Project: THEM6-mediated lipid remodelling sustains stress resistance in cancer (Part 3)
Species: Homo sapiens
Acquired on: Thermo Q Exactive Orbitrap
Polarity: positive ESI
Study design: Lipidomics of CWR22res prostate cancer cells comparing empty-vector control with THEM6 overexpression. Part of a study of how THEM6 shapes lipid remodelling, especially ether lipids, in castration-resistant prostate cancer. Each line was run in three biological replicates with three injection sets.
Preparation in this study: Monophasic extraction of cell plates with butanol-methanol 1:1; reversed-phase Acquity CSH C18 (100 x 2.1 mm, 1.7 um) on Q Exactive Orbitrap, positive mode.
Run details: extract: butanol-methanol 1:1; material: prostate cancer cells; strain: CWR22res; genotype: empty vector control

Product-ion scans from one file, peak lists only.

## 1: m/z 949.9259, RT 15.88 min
675.6485:999 676.6486:755 650.6358:579 649.6323:426 585.3217:412 202.8664:389 541.4119:363 674.6459:354 169.8630:352 83.0854:305

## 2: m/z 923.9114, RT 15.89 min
649.6373:999 650.6337:638 648.6285:623 839.2290:262 175.1538:206 72.0168:200 77.0877:196 121.9794:189 70.9409:180 73.9436:177

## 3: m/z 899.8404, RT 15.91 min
899.8359:999 826.6611:175 766.8724:159 518.3021:143 183.0825:128 361.7563:124 471.8073:122

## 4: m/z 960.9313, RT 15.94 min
673.6507:999 661.6451:677 523.6928:535 214.2509:501 183.0520:385

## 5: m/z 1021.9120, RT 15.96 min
1021.9120:999 733.9532:140 100.8766:129 210.2664:117 217.2516:117 101.8525:109 93.9479:105 82.1176:94

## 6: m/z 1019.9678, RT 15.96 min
719.6763:999 608.5564:783 720.6837:684 776.8394:683 330.4006:623 659.6648:599 129.8433:571 244.7657:538 406.6661:510

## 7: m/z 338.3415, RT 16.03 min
142.9477:999 338.3388:127 59.0607:59 326.6954:42 111.0200:39 215.7878:39 237.8244:38 193.0374:37 114.0912:36

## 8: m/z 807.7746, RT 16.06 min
369.3500:999 370.3496:571 353.1284:412 132.1438:402 83.0017:391 512.1732:385 101.8884:375 113.0374:363 78.9647:340

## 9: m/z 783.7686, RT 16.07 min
371.3575:999 370.3551:832 369.3495:294 372.3581:256 567.8707:143 275.3413:142 674.9430:141 550.2265:139 249.2504:137 330.0292:125 185.1819:116 597.9357:116 80.0811:107 66.9450:95

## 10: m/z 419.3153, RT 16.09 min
149.0228:999 71.0854:968 85.1010:730 57.0698:210

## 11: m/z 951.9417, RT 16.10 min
678.6675:999 677.6663:583 71.0850:482 325.2698:440 89.9110:378 179.8136:352 114.9655:350

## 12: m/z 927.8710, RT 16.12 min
927.8691:999 435.2682:141 266.9151:128 101.0719:114 118.8933:110 65.0127:105

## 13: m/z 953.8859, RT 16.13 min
953.8826:999 454.5142:101 453.3249:97 759.9761:96 719.2256:96 919.1854:89 349.9660:84

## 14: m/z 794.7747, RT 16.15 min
383.3645:999 301.2876:654 369.3495:262 272.9835:248 58.0097:212 83.9529:210 59.9969:185 69.0325:173

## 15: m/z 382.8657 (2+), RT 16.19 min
284.8875:999 164.9296:477 266.8776:250 262.9060:185 142.9477:109 91.2932:92 226.5651:52 674.2623:50 218.3615:48 155.8810:46 248.8597:45 550.9835:45 364.5973:43 360.5778:42 147.3029:40 187.1172:39 112.8836:39 154.5314:39 138.7292:38 63.3262:38 86.9777:35 66.8940:35 79.3228:33 59.9942:31

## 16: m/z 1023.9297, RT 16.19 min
1023.9246:999 509.4249:178 209.0966:157 245.2432:140 538.8399:135 182.7863:130 80.0378:119

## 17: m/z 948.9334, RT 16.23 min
675.6591:999 814.1685:514 192.1260:482 340.8458:457 293.9056:446

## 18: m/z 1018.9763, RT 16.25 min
605.5483:999 745.7013:876 719.6882:812 643.8481:551 426.9960:480 105.8977:473 187.8578:431

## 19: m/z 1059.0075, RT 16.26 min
941.9832:999 457.0607:876 577.5178:859 771.7460:791 584.8406:734 325.1588:704 275.7308:680

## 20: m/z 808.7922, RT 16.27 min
369.3502:999 147.1178:106 572.5618:94 306.0513:88 744.6509:79 134.1460:71 287.2715:64 271.7536:61 161.1325:60 165.0517:59

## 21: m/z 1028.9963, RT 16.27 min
525.4662:999 708.5859:984 100.1733:800

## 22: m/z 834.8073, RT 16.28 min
369.3500:999 581.5248:160 161.1328:160 581.6179:155 100.1002:143 268.7659:141 65.8960:136 149.1310:127

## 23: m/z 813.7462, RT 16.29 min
813.7421:999 698.8454:293 603.1112:281 119.8390:278 308.9124:277 294.7012:272 293.1940:241 275.7008:240 525.0966:238 203.8024:234 301.3756:219

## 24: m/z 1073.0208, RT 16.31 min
799.7464:999 773.7281:768 577.5133:445 605.5429:391 687.6154:268 790.9050:236 572.4199:228 310.0526:214

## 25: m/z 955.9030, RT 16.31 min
955.8976:999 793.9864:135 702.1207:123 526.5522:112

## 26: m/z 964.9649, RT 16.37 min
691.6832:999 71.0853:990 677.6683:958 529.9402:689 645.0891:676 363.8114:668 196.0155:645 417.3257:639 613.1812:611 555.7128:578

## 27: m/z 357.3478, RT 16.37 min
357.3463:999 339.3326:245 119.1551:112 205.7742:105 90.0382:82

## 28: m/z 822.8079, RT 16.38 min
369.3499:999 383.3663:693 219.8891:332 337.9726:331 594.4581:324 232.0553:312 257.0491:304 124.0287:251

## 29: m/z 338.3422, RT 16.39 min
142.9476:999 338.3406:186 164.9293:60 128.0631:46 222.1945:43 299.8138:42 83.0850:41 99.1334:37 58.9717:31

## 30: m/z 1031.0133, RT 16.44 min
757.7292:999 647.6240:471 97.1008:362 111.1167:354 83.0849:340 85.1005:274
